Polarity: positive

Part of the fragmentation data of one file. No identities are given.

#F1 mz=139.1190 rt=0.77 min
(68.997 49),
(92.110 100),
(111.008 25),
(139.119 10)

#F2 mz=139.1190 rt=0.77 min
(68.997 55),
(92.110 100),
(111.008 27),
(139.119 11)

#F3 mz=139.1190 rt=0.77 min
(68.997 51),
(92.110 100),
(111.008 24)

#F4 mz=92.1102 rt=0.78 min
(86.096 100),
(87.100 5),
(92.110 11)

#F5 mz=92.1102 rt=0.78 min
(44.049 13),
(46.064 30),
(47.053 63),
(74.087 19),
(92.110 100)

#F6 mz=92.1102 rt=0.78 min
(44.049 13),
(46.064 23),
(47.053 57),
(74.087 26),
(92.110 100)

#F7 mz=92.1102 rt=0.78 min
(44.049 12),
(47.053 41),
(74.087 47),
(92.110 100)

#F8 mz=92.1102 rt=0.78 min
(46.064 36),
(47.053 78),
(74.087 21),
(92.110 100)

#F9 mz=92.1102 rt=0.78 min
(46.064 29),
(47.053 61),
(92.110 100)

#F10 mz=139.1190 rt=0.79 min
(68.997 1),
(74.087 1),
(92.110 100),
(111.008 3),
(139.119 36)

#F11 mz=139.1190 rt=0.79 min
(47.053 1),
(68.997 4),
(74.087 1),
(92.110 100),
(111.008 8),
(139.119 32)

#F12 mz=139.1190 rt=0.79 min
(47.053 1),
(68.997 3),
(92.110 100),
(111.008 5),
(139.119 34)
